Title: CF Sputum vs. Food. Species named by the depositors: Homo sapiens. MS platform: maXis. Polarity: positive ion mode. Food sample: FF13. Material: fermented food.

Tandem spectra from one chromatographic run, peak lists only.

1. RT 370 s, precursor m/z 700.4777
mz: [698.382, 693.893, 496.070, 439.205, 438.199, 437.253, 437.193, 415.204, 370.149, 340.252, 338.304, 312.215, 290.272, 288.292, 288.253, 287.276, 286.274, 285.285, 283.160, 274.879, 269.265, 268.264, 224.240, 194.905, 155.122, 139.874, 135.078, 119.086]
intensity: [38, 46, 37, 69, 56, 41, 356, 76, 36, 41, 35, 35, 48, 236, 106, 164, 999, 36, 37, 35, 151, 488, 39, 41, 47, 36, 62, 93]

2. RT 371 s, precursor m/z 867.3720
mz: [606.557, 551.138, 456.163, 455.170, 454.172, 453.169, 437.190]
intensity: [24, 23, 34, 107, 261, 999, 51]

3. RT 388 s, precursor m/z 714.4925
mz: [577.515, 575.491, 549.274, 500.401, 499.108, 483.272, 457.241, 437.187, 425.155, 371.159, 368.216, 337.103, 327.144, 325.109, 317.323, 313.269, 300.291, 282.279, 281.717, 269.282, 252.271, 211.215, 200.166, 187.093, 184.069, 121.109, 95.083, 61.955]
intensity: [242, 117, 97, 89, 78, 88, 82, 154, 81, 85, 89, 97, 75, 91, 81, 88, 299, 999, 92, 85, 95, 91, 85, 89, 164, 78, 79, 76]

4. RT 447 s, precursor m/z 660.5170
mz: [632.696, 620.624, 520.507, 465.224, 457.058, 449.243, 397.251, 391.309, 390.292, 381.260, 365.280, 364.282, 363.252, 361.235, 341.313, 337.234, 321.239, 320.228, 319.224, 318.215, 291.228, 264.321, 247.234, 247.206, 167.179, 159.083, 133.087, 128.155]
intensity: [59, 70, 55, 65, 60, 55, 60, 55, 85, 73, 265, 905, 123, 83, 58, 57, 143, 288, 999, 91, 105, 59, 54, 72, 62, 54, 115, 54]

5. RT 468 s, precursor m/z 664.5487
mz: [520.502, 504.505, 495.234, 377.257, 375.212, 367.301, 366.298, 365.235, 365.154, 363.288, 363.252, 363.209, 363.152, 355.278, 355.219, 349.176, 343.225, 327.231, 323.243, 322.243, 321.239, 315.232, 282.906, 282.282, 265.270, 252.274, 210.223, 204.083]
intensity: [58, 51, 35, 40, 35, 254, 999, 61, 52, 68, 115, 49, 36, 37, 41, 45, 80, 36, 37, 119, 622, 35, 35, 43, 49, 81, 45, 71]

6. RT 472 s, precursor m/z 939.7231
mz: [642.479, 641.474, 426.271, 366.136, 345.227, 344.226, 343.224, 303.378, 283.254, 265.289, 204.089, 186.074, 181.189, 178.114, 149.130, 138.051]
intensity: [62, 119, 21, 26, 29, 177, 999, 22, 22, 23, 47, 30, 20, 21, 23, 21]

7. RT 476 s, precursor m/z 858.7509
mz: [698.659, 676.633, 675.628, 673.610, 656.660, 645.653, 603.534, 579.530, 564.161, 562.509, 562.301, 561.647, 561.504, 561.323, 560.500, 417.213, 393.298, 366.146, 344.228, 321.243, 318.250, 283.024, 263.056, 224.866, 204.090, 184.073, 135.122, 105.067]
intensity: [77, 166, 208, 78, 78, 78, 183, 143, 78, 77, 74, 78, 480, 167, 999, 82, 82, 78, 80, 393, 97, 147, 119, 109, 147, 423, 117, 73]

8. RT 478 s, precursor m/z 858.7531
mz: [855.670, 715.732, 676.618, 675.700, 675.621, 605.546, 603.539, 579.534, 578.522, 561.505, 560.503, 560.353, 502.316, 484.794, 474.238, 409.383, 369.329, 366.137, 322.242, 321.239, 321.197, 283.022, 236.082, 211.106, 204.088, 186.076, 184.074, 161.129]
intensity: [119, 84, 83, 86, 166, 150, 216, 113, 107, 446, 999, 90, 83, 104, 86, 91, 86, 91, 196, 423, 99, 131, 96, 80, 267, 91, 689, 91]

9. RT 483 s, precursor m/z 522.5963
mz: [522.596, 520.418, 425.392, 418.399, 391.109, 303.108, 292.270, 291.221, 282.292, 277.171, 273.199, 270.316, 270.279, 265.266, 264.268, 253.264, 249.143, 234.161, 233.146, 227.259, 184.072, 180.074, 177.149, 125.001, 121.064, 118.084, 111.134, 104.113]
intensity: [999, 152, 179, 110, 125, 108, 132, 116, 182, 114, 117, 179, 318, 166, 340, 105, 103, 121, 121, 108, 276, 108, 134, 116, 103, 107, 119, 117]

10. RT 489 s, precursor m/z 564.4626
mz: [564.462, 562.057, 546.461, 384.279, 322.216, 321.208, 320.193, 312.268, 311.253, 305.210, 295.153, 270.322, 270.278, 264.267, 221.152, 221.119, 201.093, 184.075, 176.993, 175.113, 175.087, 154.131, 119.088, 106.088, 99.059, 99.044, 80.928, 47.988]
intensity: [999, 91, 195, 77, 89, 475, 65, 81, 116, 71, 108, 107, 712, 162, 68, 66, 75, 67, 65, 67, 86, 82, 72, 67, 72, 65, 69, 83]

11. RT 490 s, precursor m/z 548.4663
mz: [548.466, 511.750, 463.374, 379.257, 365.331, 321.242, 319.203, 308.230, 305.205, 297.143, 289.281, 285.974, 284.289, 272.304, 271.281, 270.313, 270.281, 270.154, 263.159, 228.108, 220.179, 219.173, 156.071, 145.099, 104.107, 102.093, 98.109, 86.095]
intensity: [999, 113, 124, 108, 113, 113, 120, 101, 174, 119, 101, 108, 101, 113, 166, 197, 471, 115, 105, 101, 282, 497, 131, 110, 106, 131, 110, 106]

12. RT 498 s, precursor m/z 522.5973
mz: [522.597, 505.402, 475.242, 450.343, 339.318, 323.155, 317.236, 292.117, 282.280, 282.238, 277.183, 271.319, 270.279, 265.274, 264.270, 252.272, 244.114, 241.284, 233.152, 211.091, 184.075, 152.087, 150.132, 149.140, 140.065, 113.087, 109.106, 49.039]
intensity: [999, 57, 60, 57, 72, 58, 54, 73, 95, 62, 69, 61, 139, 76, 221, 87, 54, 57, 65, 55, 157, 64, 59, 60, 56, 56, 63, 55]

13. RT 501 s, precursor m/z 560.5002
mz: [560.501, 546.457, 515.315, 487.430, 335.247, 324.185, 321.205, 307.261, 304.258, 303.239, 297.181, 291.201, 280.124, 270.278, 265.151, 264.265, 254.286, 244.257, 228.147, 220.174, 219.177, 217.114, 203.104, 184.072, 177.168, 173.130, 133.109, 99.047]
intensity: [633, 227, 185, 197, 194, 221, 306, 209, 185, 182, 209, 209, 188, 999, 285, 215, 224, 203, 179, 179, 787, 224, 233, 345, 212, 188, 215, 197]

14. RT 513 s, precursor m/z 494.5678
mz: [494.566, 492.544, 492.306, 434.357, 408.276, 403.378, 379.381, 323.384, 323.348, 322.351, 311.166, 292.733, 292.260, 277.225, 270.717, 270.318, 242.288, 240.268, 227.095, 198.222, 185.130, 184.071, 176.101, 167.041, 152.976, 118.092, 89.060, 83.088]
intensity: [999, 50, 55, 55, 52, 50, 55, 62, 80, 108, 53, 56, 50, 58, 49, 54, 113, 56, 55, 58, 49, 107, 67, 50, 59, 54, 69, 56]

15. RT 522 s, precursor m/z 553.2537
mz: [553.254, 551.338, 550.634, 550.414, 534.567, 532.560, 516.436, 419.189, 378.364, 377.180, 359.921, 311.292, 298.319, 297.288, 297.268, 286.308, 270.281, 269.249, 235.107, 223.971, 212.050, 211.108, 141.908, 136.969, 136.084, 117.036, 109.098, 98.983]
intensity: [999, 102, 104, 92, 143, 97, 91, 138, 99, 92, 104, 177, 92, 104, 92, 126, 160, 91, 91, 91, 92, 114, 112, 121, 91, 116, 99, 104]

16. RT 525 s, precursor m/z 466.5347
mz: [466.534, 464.390, 464.329, 463.370, 421.258, 418.350, 389.279, 359.345, 318.306, 273.267, 270.311, 268.272, 265.162, 245.115, 242.284, 237.139, 191.125, 184.076, 182.027, 171.111, 149.133, 148.086, 136.129, 132.100, 118.051, 112.119, 107.085, 101.071]
intensity: [999, 46, 50, 46, 52, 48, 45, 52, 56, 45, 74, 44, 47, 48, 50, 47, 49, 70, 57, 48, 47, 45, 50, 53, 54, 70, 67, 75]

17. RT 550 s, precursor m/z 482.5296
mz: [482.528, 480.552, 465.523, 464.519, 382.372, 341.232, 325.224, 313.290, 282.319, 259.285, 257.995, 256.307, 256.059, 255.290, 254.284, 230.248, 228.260, 226.813, 226.251, 224.240, 215.135, 197.062, 169.135, 161.111, 155.143, 151.110, 127.169, 111.082]
intensity: [999, 335, 74, 108, 56, 52, 60, 54, 83, 58, 71, 77, 62, 119, 242, 99, 57, 53, 114, 63, 54, 58, 62, 52, 64, 60, 74, 65]

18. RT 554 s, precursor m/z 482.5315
mz: [482.530, 480.550, 480.474, 480.419, 465.519, 464.517, 399.325, 370.249, 338.287, 286.313, 286.122, 258.281, 255.292, 254.283, 245.128, 241.279, 240.297, 230.242, 226.255, 216.149, 186.042, 184.080, 175.084, 174.125, 162.182, 116.068, 109.098, 85.103]
intensity: [999, 337, 49, 48, 136, 290, 71, 49, 50, 107, 56, 136, 84, 298, 46, 56, 52, 49, 58, 48, 47, 49, 59, 52, 49, 52, 47, 72]

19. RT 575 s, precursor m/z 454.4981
mz: [454.498, 436.485, 436.386, 393.396, 386.304, 377.347, 356.937, 354.336, 326.257, 322.120, 282.316, 268.318, 254.282, 226.251, 212.216, 186.775, 185.159, 177.165, 175.110, 171.132, 137.132, 133.096, 115.049, 112.119, 111.029, 109.098, 105.069, 95.048]
intensity: [999, 304, 101, 97, 97, 150, 99, 133, 124, 112, 124, 114, 120, 142, 148, 111, 210, 112, 99, 144, 111, 97, 107, 120, 116, 122, 109, 120]

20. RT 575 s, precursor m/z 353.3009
mz: [353.298, 351.325, 319.289, 293.277, 292.172, 266.274, 264.266, 239.142, 231.156, 226.253, 225.931, 186.172, 186.083, 185.081, 184.073, 171.174, 166.061, 157.074, 155.181, 151.152, 135.112, 127.108, 127.079, 124.997, 124.085, 113.079, 86.099, 82.067]
intensity: [141, 64, 63, 54, 54, 98, 418, 53, 54, 51, 58, 54, 116, 91, 999, 54, 62, 61, 60, 56, 51, 60, 58, 126, 63, 52, 55, 59]

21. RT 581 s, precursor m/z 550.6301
mz: [550.628, 548.373, 534.572, 508.540, 492.545, 472.197, 412.254, 411.380, 380.393, 375.323, 319.312, 298.308, 297.175, 270.278, 254.281, 247.168, 240.174, 236.241, 231.154, 209.129, 181.095, 180.112, 179.094, 155.014, 152.092, 144.083, 121.062, 120.093]
intensity: [999, 97, 152, 100, 124, 97, 88, 225, 196, 95, 103, 94, 114, 191, 86, 88, 86, 108, 99, 103, 91, 88, 97, 97, 106, 86, 108, 97]

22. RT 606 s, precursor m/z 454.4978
mz: [454.495, 452.521, 436.486, 315.670, 312.283, 308.329, 282.320, 272.271, 271.276, 258.278, 255.290, 254.284, 240.231, 230.252, 226.254, 214.103, 198.221, 193.159, 174.144, 157.121, 157.087, 141.102, 124.997, 121.068, 109.096, 101.059, 95.083, 86.097]
intensity: [999, 186, 179, 113, 129, 233, 116, 125, 141, 104, 113, 163, 106, 319, 120, 127, 188, 129, 111, 107, 107, 115, 109, 138, 109, 109, 115, 122]

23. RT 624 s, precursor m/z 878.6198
mz: [700.569, 698.556, 674.597, 538.519, 537.504, 536.505, 520.504, 518.490, 517.943, 506.491, 481.524, 461.211, 350.265, 306.004, 305.976, 303.986, 282.287, 268.003, 264.271, 255.246, 247.233, 220.280, 184.071, 165.157, 133.084, 110.101, 109.098, 104.106]
intensity: [101, 282, 99, 128, 259, 999, 230, 296, 105, 99, 108, 110, 120, 99, 308, 105, 97, 128, 120, 97, 108, 112, 113, 101, 174, 126, 113, 97]

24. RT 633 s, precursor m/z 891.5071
mz: [891.508, 874.845, 822.627, 819.443, 635.404, 613.499, 601.242, 561.439, 554.003, 500.365, 494.570, 347.236, 313.280, 302.164, 287.249, 284.010, 283.083, 283.026, 219.211, 201.168, 201.109, 188.103, 185.070, 184.074, 176.137, 175.126, 171.145, 137.058]
intensity: [999, 59, 75, 56, 68, 51, 59, 56, 56, 68, 65, 59, 52, 52, 60, 55, 82, 59, 82, 51, 61, 69, 70, 63, 52, 51, 57, 70]

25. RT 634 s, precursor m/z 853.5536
mz: [853.562, 851.646, 849.667, 827.569, 826.564, 825.555, 807.539, 740.470, 640.414, 614.426, 613.427, 612.424, 542.352, 541.346, 527.334, 428.281, 427.280, 400.288, 399.284, 381.278, 328.213, 314.197, 214.142, 197.133, 196.133, 186.151, 184.076, 168.139]
intensity: [307, 222, 200, 219, 527, 699, 177, 674, 457, 233, 329, 912, 208, 423, 462, 345, 999, 327, 896, 470, 266, 345, 491, 173, 369, 414, 300, 249]

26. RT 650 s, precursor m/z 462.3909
mz: [462.387, 459.445, 459.366, 444.402, 421.360, 420.351, 359.198, 352.732, 312.323, 310.279, 302.281, 295.029, 289.142, 265.272, 250.186, 242.285, 215.075, 213.184, 207.127, 187.117, 173.135, 166.966, 137.100, 132.105, 125.079, 121.061, 105.071, 60.920]
intensity: [999, 188, 259, 178, 226, 255, 213, 184, 178, 181, 252, 194, 178, 207, 181, 204, 188, 191, 217, 207, 175, 175, 171, 220, 233, 178, 213, 191]

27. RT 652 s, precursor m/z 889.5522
mz: [889.552, 887.604, 887.548, 886.627, 885.611, 884.589, 868.581, 840.580, 803.478, 756.465, 755.485, 737.534, 674.574, 655.417, 627.428, 603.517, 541.376, 512.386, 416.495, 401.302, 400.286, 399.277, 395.293, 284.021, 272.194, 261.225, 227.197, 89.061]
intensity: [999, 20, 21, 38, 91, 29, 25, 20, 18, 19, 21, 20, 21, 23, 21, 18, 18, 18, 17, 19, 18, 27, 17, 18, 18, 19, 57, 37]

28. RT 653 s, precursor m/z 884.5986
mz: [884.611, 881.673, 868.572, 867.569, 840.576, 839.573, 822.552, 821.569, 755.480, 754.482, 672.441, 655.432, 654.433, 640.420, 626.439, 608.427, 594.418, 541.347, 445.296, 441.299, 427.283, 414.307, 413.303, 399.282, 395.291, 314.195, 227.206, 214.143]
intensity: [757, 261, 442, 999, 666, 575, 182, 161, 265, 389, 174, 286, 238, 205, 608, 287, 158, 179, 158, 260, 289, 160, 354, 349, 210, 224, 152, 294]

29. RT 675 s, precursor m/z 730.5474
mz: [727.654, 727.585, 686.431, 591.562, 591.523, 591.487, 590.523, 589.517, 587.533, 587.465, 586.608, 585.944, 466.486, 460.273, 418.249, 338.280, 298.138, 225.190, 194.118, 185.078, 184.074, 153.012, 150.059, 149.135, 125.004, 124.088, 111.117, 96.088]
intensity: [65, 60, 70, 86, 78, 59, 187, 251, 62, 64, 78, 58, 85, 68, 61, 102, 63, 63, 59, 97, 999, 58, 63, 61, 81, 65, 62, 73]

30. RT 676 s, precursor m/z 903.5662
mz: [903.565, 901.527, 795.534, 778.027, 738.542, 734.566, 674.598, 645.490, 631.482, 615.450, 583.310, 551.433, 413.308, 408.400, 383.192, 357.242, 313.111, 285.010, 283.264, 265.250, 227.198, 207.127, 195.122, 184.068, 176.143, 146.982, 111.082, 111.050]
intensity: [999, 126, 147, 132, 162, 162, 144, 132, 144, 165, 132, 180, 135, 184, 184, 160, 205, 178, 175, 129, 184, 175, 129, 138, 123, 138, 229, 223]

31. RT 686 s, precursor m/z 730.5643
mz: [687.436, 686.556, 686.439, 685.619, 685.425, 623.401, 611.478, 593.629, 592.544, 591.536, 590.516, 589.530, 589.524, 588.539, 586.508, 560.602, 547.459, 406.298, 339.281, 338.286, 289.293, 266.280, 265.273, 247.246, 237.115, 184.074, 135.002, 121.106]
intensity: [219, 114, 519, 110, 161, 117, 137, 117, 191, 173, 182, 419, 291, 141, 184, 132, 177, 119, 125, 112, 116, 126, 107, 112, 146, 999, 117, 108]

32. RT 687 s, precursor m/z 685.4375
mz: [685.431, 683.641, 683.522, 683.442, 682.527, 681.616, 550.525, 548.485, 547.469, 501.315, 429.091, 362.094, 362.060, 359.027, 319.254, 310.279, 295.238, 283.251, 265.302, 231.030, 203.034, 184.079, 153.162, 147.121, 132.100, 130.050, 109.101, 83.086]
intensity: [999, 164, 171, 183, 226, 190, 155, 174, 302, 143, 136, 143, 150, 138, 145, 133, 150, 133, 136, 152, 140, 164, 150, 152, 145, 145, 162, 183]

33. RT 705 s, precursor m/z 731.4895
mz: [689.445, 688.445, 687.441, 686.438, 685.437, 685.233, 663.450, 626.590, 591.537, 589.545, 588.531, 551.329, 550.513, 547.474, 311.259, 309.281, 252.265, 225.220, 217.196, 185.076, 184.073, 175.155, 166.091, 127.151, 112.026, 87.048, 86.092, 83.086]
intensity: [35, 217, 999, 936, 143, 28, 45, 25, 49, 25, 26, 33, 35, 41, 28, 51, 52, 27, 25, 46, 211, 31, 39, 29, 30, 35, 33, 32]

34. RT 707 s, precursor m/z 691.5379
mz: [689.654, 689.509, 689.438, 688.546, 688.440, 687.441, 686.442, 663.447, 608.393, 607.389, 553.514, 552.521, 551.518, 550.516, 547.470, 532.514, 515.813, 502.496, 495.286, 485.128, 447.537, 310.285, 309.294, 283.263, 267.244, 185.075, 184.074, 133.089]
intensity: [78, 104, 172, 132, 999, 400, 90, 103, 123, 287, 98, 237, 225, 750, 147, 93, 112, 89, 103, 78, 79, 80, 82, 80, 96, 82, 503, 96]

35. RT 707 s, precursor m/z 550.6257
mz: [550.625, 547.303, 541.316, 536.508, 532.538, 506.564, 464.526, 409.384, 299.054, 298.345, 295.196, 283.277, 282.320, 282.281, 271.278, 270.323, 255.289, 252.268, 236.298, 166.091, 156.165, 132.100, 123.115, 121.101, 111.037, 95.959, 88.078, 72.958]
intensity: [999, 59, 83, 80, 59, 65, 60, 60, 66, 70, 65, 77, 65, 74, 70, 84, 70, 57, 62, 57, 62, 59, 66, 78, 63, 70, 73, 61]

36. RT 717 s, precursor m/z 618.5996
mz: [618.593, 616.521, 615.428, 554.575, 553.377, 550.571, 452.388, 369.699, 363.173, 350.154, 321.361, 320.157, 317.201, 291.252, 291.226, 282.280, 272.225, 271.230, 264.270, 247.215, 191.194, 169.095, 167.102, 137.056, 133.105, 132.160, 131.086, 104.079]
intensity: [253, 124, 131, 126, 170, 149, 129, 177, 158, 122, 129, 133, 122, 209, 149, 372, 186, 691, 999, 292, 140, 138, 124, 158, 138, 140, 149, 227]

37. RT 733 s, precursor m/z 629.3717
mz: [629.371, 627.633, 627.568, 627.517, 590.417, 589.451, 585.476, 575.517, 553.341, 541.461, 496.270, 480.926, 466.438, 423.308, 376.251, 368.796, 347.260, 317.206, 313.274, 291.193, 264.939, 264.264, 227.202, 184.073, 163.148, 159.106, 151.149, 147.122]
intensity: [999, 94, 74, 125, 76, 75, 71, 70, 109, 79, 77, 70, 89, 70, 77, 72, 74, 76, 139, 67, 70, 92, 71, 130, 78, 70, 76, 83]

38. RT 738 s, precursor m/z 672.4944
mz: [670.613, 669.491, 631.413, 631.375, 630.374, 629.376, 535.475, 422.281, 326.279, 325.273, 311.258, 297.305, 297.244, 292.303, 264.260, 239.130, 224.240, 221.217, 197.132, 182.016, 166.122, 163.103, 151.147, 138.091, 133.101, 124.085, 119.087, 106.051]
intensity: [134, 129, 107, 141, 346, 999, 167, 111, 137, 194, 261, 107, 253, 217, 142, 103, 137, 103, 117, 104, 106, 122, 106, 112, 117, 104, 104, 117]

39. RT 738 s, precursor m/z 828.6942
mz: [811.687, 810.696, 810.583, 689.678, 689.629, 688.629, 649.637, 648.625, 647.559, 632.624, 631.619, 630.615, 619.617, 618.623, 548.403, 445.346, 384.387, 321.275, 321.246, 282.279, 280.321, 265.273, 264.269, 252.275, 185.080, 184.073, 123.966, 98.103]
intensity: [68, 118, 70, 92, 73, 114, 160, 225, 68, 118, 118, 355, 107, 192, 87, 68, 94, 67, 68, 129, 75, 107, 347, 139, 76, 999, 68, 94]

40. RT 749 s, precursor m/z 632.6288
mz: [630.617, 630.577, 629.627, 629.552, 610.622, 576.514, 530.545, 495.566, 479.436, 472.464, 406.073, 394.422, 377.270, 375.253, 321.248, 319.228, 308.377, 282.280, 264.266, 253.257, 207.110, 173.130, 169.164, 135.117, 128.078, 124.090, 111.103, 95.079]
intensity: [276, 256, 297, 301, 276, 343, 256, 268, 268, 293, 256, 272, 301, 351, 256, 438, 297, 648, 999, 293, 252, 252, 285, 272, 256, 314, 256, 256]

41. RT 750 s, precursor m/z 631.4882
mz: [631.488, 629.632, 629.549, 629.512, 628.603, 628.534, 589.523, 586.539, 545.362, 537.504, 515.543, 411.922, 322.248, 320.228, 310.299, 309.285, 265.265, 262.279, 252.270, 221.154, 187.098, 176.153, 167.086, 146.101, 124.085, 119.083, 118.088, 95.081]
intensity: [999, 174, 245, 220, 195, 140, 211, 174, 183, 133, 156, 140, 142, 135, 158, 163, 144, 167, 142, 206, 147, 149, 135, 149, 286, 172, 133, 140]

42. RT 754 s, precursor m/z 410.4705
mz: [410.471, 408.323, 392.430, 363.232, 350.790, 344.187, 324.276, 296.331, 282.308, 249.224, 243.288, 207.164, 201.089, 200.166, 197.188, 195.177, 192.093, 187.150, 186.222, 172.171, 158.192, 151.147, 149.130, 135.078, 130.163, 116.057, 95.085, 86.099]
intensity: [999, 145, 126, 93, 89, 96, 111, 95, 90, 92, 93, 93, 98, 87, 93, 115, 96, 106, 171, 100, 89, 111, 155, 90, 84, 85, 101, 100]

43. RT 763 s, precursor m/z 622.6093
mz: [622.603, 619.601, 576.492, 565.355, 523.589, 509.273, 508.541, 394.452, 367.370, 340.369, 325.359, 313.274, 283.289, 283.156, 282.281, 265.274, 264.267, 253.276, 244.142, 227.022, 183.135, 140.144, 125.135, 116.074, 109.034, 107.087, 101.069, 97.096]
intensity: [149, 127, 103, 105, 109, 125, 288, 136, 105, 127, 122, 101, 297, 101, 219, 160, 999, 114, 101, 140, 151, 114, 116, 127, 133, 112, 120, 112]

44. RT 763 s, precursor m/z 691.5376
mz: [691.530, 689.660, 689.603, 688.592, 688.550, 676.462, 650.615, 604.472, 551.513, 550.515, 543.430, 483.532, 467.542, 373.122, 366.300, 350.265, 298.244, 264.279, 247.983, 239.228, 226.062, 185.091, 185.072, 184.073, 177.186, 175.152, 109.117, 86.097]
intensity: [167, 152, 157, 173, 136, 122, 140, 132, 183, 406, 119, 126, 130, 124, 132, 140, 140, 122, 128, 126, 136, 122, 126, 999, 130, 187, 155, 159]

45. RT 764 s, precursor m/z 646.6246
mz: [646.630, 644.591, 644.438, 644.383, 643.388, 632.630, 617.637, 603.408, 599.523, 565.242, 490.503, 297.298, 282.281, 279.154, 272.236, 264.322, 264.268, 263.924, 252.268, 245.172, 221.235, 217.100, 210.223, 188.098, 165.930, 123.120, 122.096, 117.124]
intensity: [231, 143, 90, 81, 81, 91, 56, 58, 58, 63, 56, 64, 253, 56, 60, 74, 999, 54, 156, 64, 58, 57, 59, 57, 58, 55, 56, 70]

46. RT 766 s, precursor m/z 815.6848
mz: [813.575, 812.604, 811.617, 796.670, 767.660, 635.619, 634.616, 631.542, 618.621, 617.611, 616.602, 604.598, 370.371, 282.278, 265.269, 264.271, 252.266, 227.198, 223.190, 207.993, 186.074, 185.077, 184.074, 182.862, 171.101, 167.066, 147.984, 87.042]
intensity: [81, 54, 62, 73, 42, 85, 53, 42, 44, 55, 125, 77, 42, 42, 60, 136, 57, 55, 42, 69, 45, 118, 999, 42, 63, 41, 41, 53]

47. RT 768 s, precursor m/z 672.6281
mz: [672.627, 670.614, 669.970, 669.558, 652.707, 652.612, 630.533, 603.306, 478.180, 351.312, 343.830, 341.317, 325.276, 318.307, 311.263, 297.239, 273.201, 264.272, 261.138, 239.247, 191.103, 188.111, 184.071, 167.112, 166.096, 165.115, 164.163, 164.084]
intensity: [999, 124, 151, 122, 146, 135, 122, 133, 137, 126, 155, 153, 122, 133, 130, 250, 153, 250, 140, 158, 173, 149, 162, 155, 187, 216, 140, 128]

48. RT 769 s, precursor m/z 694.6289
mz: [694.632, 653.352, 652.577, 621.387, 556.387, 554.552, 552.532, 551.519, 550.525, 524.469, 466.530, 349.325, 315.176, 281.264, 267.235, 265.272, 264.262, 255.229, 247.170, 205.155, 184.152, 184.076, 167.987, 166.173, 132.112, 114.094, 86.093, 80.056]
intensity: [619, 209, 215, 183, 162, 165, 345, 999, 696, 189, 197, 165, 168, 162, 218, 271, 295, 206, 168, 183, 174, 524, 186, 165, 168, 162, 183, 189]

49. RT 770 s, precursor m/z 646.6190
mz: [646.625, 644.613, 644.391, 643.391, 632.622, 599.459, 583.597, 368.390, 361.273, 296.137, 283.334, 283.290, 282.281, 264.300, 264.268, 262.249, 252.268, 217.830, 208.106, 183.914, 181.151, 138.095, 137.088, 135.112, 127.074, 122.069, 116.918, 109.063]
intensity: [149, 184, 75, 59, 96, 52, 57, 55, 53, 51, 56, 50, 106, 103, 999, 107, 164, 55, 71, 60, 61, 62, 63, 50, 62, 62, 61, 54]

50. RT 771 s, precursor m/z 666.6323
mz: [664.749, 664.553, 664.442, 663.614, 663.551, 651.666, 648.643, 631.615, 625.549, 624.557, 621.409, 523.468, 520.513, 397.153, 351.277, 311.292, 282.277, 265.270, 264.268, 252.269, 232.187, 224.129, 220.197, 156.140, 129.106, 122.993, 107.086, 101.066]
intensity: [76, 93, 80, 121, 133, 82, 112, 78, 124, 111, 114, 240, 76, 86, 87, 159, 189, 176, 999, 167, 87, 78, 75, 81, 75, 104, 80, 85]

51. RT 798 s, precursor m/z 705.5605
mz: [702.970, 659.499, 605.544, 566.548, 565.543, 564.535, 562.500, 561.490, 481.367, 444.759, 441.366, 311.004, 302.050, 299.310, 281.247, 267.222, 264.268, 247.133, 238.989, 193.100, 185.077, 184.073, 165.106, 140.065, 125.077, 98.988, 86.093, 67.932]
intensity: [140, 115, 175, 129, 250, 596, 144, 109, 109, 104, 113, 115, 108, 128, 117, 102, 144, 146, 106, 100, 129, 999, 117, 106, 111, 106, 108, 102]
